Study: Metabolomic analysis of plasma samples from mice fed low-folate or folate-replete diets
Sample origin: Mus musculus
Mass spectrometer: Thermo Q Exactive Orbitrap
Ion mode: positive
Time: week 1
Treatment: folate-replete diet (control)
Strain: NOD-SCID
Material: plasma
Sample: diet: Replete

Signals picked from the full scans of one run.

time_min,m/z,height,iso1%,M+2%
17.88,497.855,9.3e5,-,-
17.88,826.738,8.6e5,-,-
17.88,685.827,5.6e5,-,-
17.88,802.783,5.6e5,-,-
17.88,855.764,4.9e5,-,-
17.88,727.819,4.7e5,-,-
17.88,976.666,4.2e5,-,-
17.88,866.757,4.1e5,-,-
17.88,694.846,3.6e5,-,-
17.88,740.783,3.4e5,-,-
17.88,604.322,2.9e5,-,-
17.88,793.763,2.8e5,-,-
17.88,890.704,2.7e5,-,-
17.88,758.817,2.5e5,-,-
17.88,180.069,2.3e5,-,-
17.88,413.873,2.2e5,-,-
17.88,413.266,1.7e5,-,-
17.88,118.094,1.4e5,-,-
17.88,75.200,1.2e5,-,-
17.90,213.110,1.2e6,-,-
17.90,742.756,1.2e6,-,-
17.90,760.791,1.2e6,-,-
17.90,623.828,1.2e6,-,-
17.90,665.819,1.1e6,-,-
17.90,928.757,1.0e6,-,-
17.90,634.819,1.0e6,-,-
17.90,583.810,9.0e5,-,-
17.90,696.819,8.7e5,-,-
17.90,800.810,8.3e5,-,-
17.90,844.773,7.9e5,-,-
17.90,687.800,7.3e5,-,-
17.90,780.800,6.9e5,-,-
17.90,643.837,6.0e5,-,-
17.90,729.792,5.9e5,-,-
17.90,990.757,5.3e5,-,-
17.90,833.783,5.1e5,-,-
17.90,817.719,4.3e5,-,-
17.90,762.764,4.0e5,-,-
17.90,932.701,4.0e5,-,-
17.90,455.865,3.9e5,-,-
17.90,610.864,3.8e5,-,-
17.90,897.756,3.3e5,-,-
17.90,981.738,3.1e5,-,-
17.90,626.289,2.7e5,-,-
17.90,136.022,2.4e5,-,-
17.90,613.338,2.0e5,-,-
17.90,208.191,1.7e5,-,-
17.90,72.758,1.2e5,-,-
17.92,707.810,7.6e5,-,-
17.92,678.768,7.6e5,-,-
17.92,954.683,6.6e5,-,-
17.92,886.764,5.7e5,-,-
17.92,771.782,5.5e5,-,-
17.92,813.773,5.0e5,-,-
17.92,959.755,3.5e5,-,-
17.92,751.772,3.0e5,-,-
17.92,562.329,2.3e5,-,-
17.92,773.754,2.2e5,-,-
17.92,834.284,2.0e5,-,-
17.92,70.754,1.6e5,-,-
17.92,316.920,1.5e5,-,-
17.94,884.793,1.1e6,-,-
17.94,539.847,1.1e6,-,-
17.94,603.820,9.1e5,-,-
17.94,572.804,6.9e5,-,-
17.94,656.801,6.3e5,-,-
17.94,950.737,5.2e5,-,-
17.94,509.850,4.3e5,-,-
17.94,811.802,4.1e5,-,-
17.94,128.942,3.9e5,-,-
17.94,128.969,3.4e5,-,-
17.94,908.746,3.3e5,-,-
17.94,824.764,3.2e5,-,-
17.94,668.293,2.7e5,-,-
17.94,948.764,2.6e5,-,-
17.94,822.739,2.6e5,-,-
17.94,815.746,2.6e5,-,-
17.94,317.916,2.6e5,-,-
17.94,275.029,2.5e5,-,-
17.94,919.738,2.4e5,-,-
17.94,111.055,1.7e5,-,-
17.94,73.196,1.6e5,-,-
17.96,413.860,1.2e6,-,-
17.96,711.755,9.0e5,-,-
17.96,645.810,7.4e5,-,-
17.96,731.751,6.8e5,-,-
17.96,718.801,6.7e5,-,-
17.96,870.701,6.4e5,-,-
17.96,875.774,6.2e5,-,-
17.96,709.782,5.4e5,-,-
17.96,404.886,3.2e5,-,-
17.96,655.831,3.0e5,-,-
17.96,292.921,2.8e5,-,-
17.96,169.980,2.5e5,-,-
17.96,910.722,2.3e5,-,-
17.96,719.301,2.0e5,-,-
17.98,393.864,1.1e6,-,-
17.98,128.961,6.8e5,-,-
17.98,749.800,6.6e5,-,-
17.98,601.846,6.3e5,-,-
17.98,128.917,5.7e5,-,-
17.98,285.029,5.6e5,-,-
17.98,360.878,5.3e5,-,-
17.98,128.944,5.2e5,-,-
17.98,528.855,5.1e5,-,-
17.98,939.748,5.0e5,-,-
17.98,778.828,3.2e5,-,-
17.98,235.012,3.0e5,-,-
17.98,542.321,2.4e5,-,-
17.98,765.739,2.3e5,-,-
17.98,465.886,2.1e5,-,-
17.98,753.746,2.1e5,-,-
18.00,837.718,4.2e5,-,-
18.00,895.784,3.6e5,-,-
18.00,866.722,3.5e5,-,-
18.00,615.812,3.0e5,-,-
18.00,436.356,2.9e5,-,-
18.00,256.059,2.9e5,-,-
18.00,660.778,2.6e5,-,-
18.00,504.849,2.2e5,-,-
18.01,286.928,1.9e5,-,-
18.03,137.106,1.8e5,-,-
18.05,236.073,2.8e5,-,-
18.05,213.036,1.8e5,-,-
18.05,189.149,1.4e5,-,-
18.07,296.051,4.6e5,-,-
18.07,150.027,1.6e5,-,-
18.07,74.068,1.6e5,-,-
18.09,329.005,2.6e5,-,-
18.09,180.964,2.3e5,-,-
18.09,202.922,1.6e5,-,-
18.09,123.964,1.1e5,-,-
18.11,170.096,3.9e5,-,-
18.11,131.107,3.9e5,-,-
18.11,290.269,1.3e5,-,-
18.13,202.180,2.3e5,-,-
18.13,140.972,2.0e5,-,-
18.13,186.944,1.3e5,-,-
18.15,166.098,1.5e5,-,-
18.15,576.829,1.5e5,-,-
18.17,430.872,7.0e5,-,-
18.17,536.837,4.3e5,-,-
18.17,84.911,1.5e5,-,-
18.17,121.966,1.5e5,-,-
18.17,620.818,1.3e5,-,-
18.17,136.076,1.1e5,-,-
18.19,470.865,5.6e5,-,-
18.19,218.944,3.6e5,-,-
18.19,642.800,2.0e5,-,-
18.19,219.174,1.3e5,-,-
18.19,115.095,1.0e5,-,-
18.19,514.854,1.0e5,-,-
18.19,386.908,9.0e4,-,-
18.19,126.055,8.5e4,-,-
18.21,364.900,9.5e5,-,-
18.21,408.890,1.9e5,-,-
18.21,182.949,1.3e5,-,-
18.21,123.055,1.2e5,-,-
18.21,492.873,1.1e5,-,-
18.23,192.965,8.8e5,-,-
18.23,228.007,5.3e5,-,-
18.23,152.972,4.7e5,-,-
18.23,257.936,2.3e5,-,-
18.23,103.955,9.9e4,-,-
18.23,272.033,9.1e4,-,-
18.25,78.956,1.0e6,-,-
18.25,356.856,1.0e6,-,-
18.25,396.848,6.9e5,-,-
18.25,462.820,4.6e5,-,-
18.25,242.963,3.5e5,-,-
18.25,502.813,2.7e5,-,-
18.25,568.784,2.6e5,-,-
18.25,111.979,2.4e5,-,-
18.25,334.874,2.3e5,-,-
18.25,348.927,1.9e5,-,-
18.25,308.934,1.7e5,-,-
18.25,440.838,1.3e5,-,-
18.25,524.821,1.2e5,-,-
18.25,330.876,1.2e5,-,-
18.25,630.783,9.5e4,-,-
18.25,115.075,9.4e4,-,-
18.25,298.929,9.3e4,-,-
18.25,236.954,8.6e4,-,-
18.27,252.890,1.7e5,-,-
18.27,418.856,1.6e5,-,-
18.27,414.898,1.2e5,-,-
18.27,358.854,9.8e4,-,-
18.27,186.918,9.3e4,-,-
18.29,184.920,1.0e6,-,-
18.29,268.902,1.8e5,-,-
18.29,674.747,1.3e5,-,-
18.29,608.777,1.1e5,-,-
18.31,518.787,1.9e5,-,-
18.31,690.721,9.4e4,-,-
18.31,434.830,7.9e4,-,-
18.33,306.858,1.1e6,-,-
18.33,372.829,5.9e5,-,-
18.33,478.794,2.8e5,-,-
18.33,584.758,2.1e5,-,-
18.33,292.882,1.8e5,-,-
18.33,138.919,1.8e5,-,-
18.33,80.954,1.6e5,-,-
18.33,127.953,1.4e5,-,-
18.33,97.006,1.3e5,-,-
18.33,165.114,1.2e5,-,-
18.33,273.910,1.0e5,-,-
18.33,212.105,9.5e4,-,-
18.33,163.092,8.5e4,-,-
18.35,412.822,3.7e5,-,-
18.35,224.912,3.1e5,-,-
18.35,308.856,1.8e5,-,-
18.35,144.922,1.4e5,-,-
18.35,374.827,1.1e5,-,-
18.35,135.143,1.0e5,-,-
18.35,160.967,9.8e4,-,-
18.35,456.812,8.2e4,-,-
18.37,200.894,6.1e5,-,-
18.37,135.096,1.6e5,-,-
18.37,130.952,1.5e5,-,-
18.37,350.848,8.9e4,-,-
18.39,173.058,3.0e5,-,-
18.39,494.768,2.1e5,-,-
18.39,268.864,2.1e5,-,-
18.39,195.039,1.3e5,-,-
18.39,534.761,1.1e5,-,-
18.39,202.892,1.0e5,-,-
18.39,240.886,9.4e4,-,-
18.39,189.113,8.5e4,-,-
18.39,366.821,7.7e4,-,-
18.41,322.832,5.8e5,-,-
18.41,96.928,3.9e5,-,-
18.41,388.803,3.6e5,-,-
18.41,428.796,2.7e5,-,-
18.41,141.110,2.5e5,-,-
18.41,324.830,1.5e5,-,-
18.43,282.839,8.2e5,-,-
18.43,216.868,2.6e5,-,-
18.43,284.837,1.8e5,-,-
18.43,600.732,1.3e5,-,-
18.43,143.927,1.2e5,-,-
18.43,212.105,1.0e5,-,-
18.43,288.007,9.9e4,-,-
18.43,632.679,9.2e4,-,-
18.45,298.813,3.7e5,-,-
18.45,338.806,2.6e5,-,-
18.45,444.770,1.8e5,-,-
18.45,510.742,1.6e5,-,-
18.45,300.811,1.0e5,-,-
18.45,260.857,8.2e4,-,-
18.45,722.670,8.0e4,-,-
18.47,404.777,2.4e5,-,-
18.47,550.735,8.9e4,-,-
18.47,488.760,8.2e4,-,-
18.49,229.120,2.6e5,-,-
18.49,354.779,8.2e4,-,-
18.49,331.002,8.1e4,-,-
18.49,340.804,7.7e4,-,-
18.51,198.923,5.3e5,-,-
18.51,526.716,1.3e5,-,-
18.51,210.089,1.3e5,-,-
18.51,460.744,1.1e5,-,-
18.51,382.795,8.9e4,-,-
18.53,218.103,1.6e5,-,-
18.53,429.240,1.1e5,-,-
18.53,390.801,9.7e4,-,-
18.53,616.705,9.2e4,-,-
18.53,406.775,7.7e4,-,-
18.55,420.751,1.1e5,-,-
18.57,232.040,9.3e4,-,-
18.57,277.095,8.1e4,-,-
18.59,163.075,8.1e4,-,-
18.61,266.152,8.1e4,-,-
18.67,135.096,1.6e5,-,-
18.67,135.097,1.3e5,-,-
18.69,212.109,8.1e4,-,-
18.73,421.173,3.8e5,-,-
18.75,212.105,1.7e5,-,-
18.79,332.162,8.2e4,-,-
18.89,209.069,1.1e5,-,-
18.91,212.105,2.2e5,-,-
18.91,135.107,1.6e5,-,-
18.91,353.207,8.0e4,-,-
18.95,218.896,8.7e4,-,-
18.95,616.175,7.9e4,-,-
18.97,212.179,9.3e4,-,-
18.97,181.939,7.7e4,-,-
18.99,853.621,1.1e5,-,-
18.99,212.079,1.0e5,-,-
19.07,95.060,8.4e5,-,-
19.09,144.982,1.0e6,6,-
19.09,235.913,1.0e5,-,-
19.11,126.103,1.9e5,-,-
19.11,673.229,1.3e5,-,-
19.11,420.332,8.3e4,-,-
19.17,175.119,4.6e5,-,-
19.17,212.176,1.2e5,-,-
19.17,173.137,8.5e4,-,-
19.19,234.918,3.4e5,-,-
19.19,152.047,3.2e5,-,-
19.19,171.138,1.1e5,-,-
19.19,156.138,8.3e4,-,-
19.21,135.097,1.5e5,-,-
19.21,233.915,1.0e5,-,-
19.25,390.877,9.4e4,-,-
19.27,228.196,2.3e5,-,-
19.29,139.050,1.2e5,-,-
19.29,164.930,9.1e4,-,-
19.29,166.975,8.9e4,-,-
19.31,138.055,1.0e5,-,-
19.33,154.044,1.2e5,-,-
19.33,205.086,1.1e5,-,-
19.35,212.033,1.7e5,-,-
19.35,249.185,9.3e4,-,-
19.35,226.937,7.7e4,-,-
19.37,400.244,1.5e5,-,-
19.37,142.086,8.5e4,-,-
19.39,91.075,8.2e4,-,-
19.45,149.117,8.6e5,-,-
19.49,365.207,1.6e5,-,-
19.49,119.040,1.1e5,-,-
19.51,95.060,9.0e5,-,-
19.51,135.096,1.4e5,-,-
19.51,74.060,1.1e5,-,-
19.51,114.066,8.0e4,-,-
19.53,144.982,1.1e6,5,44
19.53,212.015,1.2e5,-,-
19.53,274.994,9.7e4,-,-
19.55,239.139,4.4e5,-,-
19.55,213.094,2.1e5,-,-
19.57,241.155,1.4e5,-,-
19.57,212.081,1.3e5,-,-
19.59,165.088,8.5e4,-,-
19.61,118.086,1.2e6,-,-
19.61,88.076,7.4e5,-,-
19.61,90.091,4.1e5,-,-
19.61,156.077,2.8e5,-,-
19.61,83.060,1.6e5,-,-
19.61,257.149,1.3e5,-,-
19.64,202.922,1.5e5,-,-
19.64,217.107,9.7e4,-,-
19.64,252.025,8.7e4,-,-
19.64,207.124,7.8e4,-,-
19.66,112.087,6.3e5,-,-
19.66,143.040,3.1e5,-,-
19.66,405.199,3.1e5,-,-
19.66,155.107,2.7e5,-,-
19.66,212.013,1.3e5,-,-
19.68,172.133,7.5e5,-,-
19.68,104.071,3.4e5,-,-
19.68,212.106,2.7e5,-,-
19.68,135.107,1.4e5,-,-
19.68,120.024,1.3e5,-,-
19.68,375.937,1.3e5,-,-
19.68,125.107,1.2e5,-,-
19.68,144.066,1.0e5,-,-
19.70,168.069,2.9e5,-,-
19.72,212.105,2.6e5,-,-
19.74,194.118,2.0e5,-,-
19.74,197.017,1.3e5,-,-
19.74,273.960,1.0e5,-,-
19.76,168.138,1.7e5,-,-
19.76,162.929,1.0e5,-,-
19.76,173.117,9.1e4,-,-
19.78,214.099,3.1e5,-,-
19.78,126.055,9.9e4,-,-
19.78,257.968,8.8e4,-,-
19.80,109.101,1.7e5,-,-
19.80,87.044,1.2e5,-,-
19.80,128.071,1.1e5,-,-
19.82,212.015,1.2e5,-,-
19.82,192.131,9.9e4,-,-
19.82,84.044,9.6e4,-,-
19.84,186.124,1.2e5,-,-
19.86,378.874,8.5e4,-,-
19.88,114.091,1.2e6,-,-
19.88,123.040,1.8e5,-,-
19.88,86.060,1.5e5,-,-
19.88,97.991,1.1e5,-,-
19.88,119.090,8.0e4,-,-
19.90,102.055,8.0e5,-,-
19.90,276.196,2.9e5,-,-
19.90,193.095,2.1e5,-,-
19.90,135.096,1.6e5,-,-
19.90,274.932,1.2e5,-,-
19.90,149.060,1.1e5,-,-
19.90,174.001,9.5e4,-,-
19.90,150.121,8.9e4,-,-
19.92,194.085,4.0e5,-,-
19.92,445.164,3.4e5,-,-
19.92,274.944,2.0e5,-,-
19.92,213.094,2.0e5,-,-
19.92,452.880,1.7e5,-,-
19.92,198.001,1.7e5,-,-
19.92,438.841,1.5e5,-,-
19.92,297.960,1.3e5,-,-
19.92,193.134,1.3e5,-,-
19.92,261.121,1.2e5,-,-
19.92,382.876,7.7e4,-,-
19.94,351.937,2.0e5,-,-
19.94,311.945,1.7e5,-,-
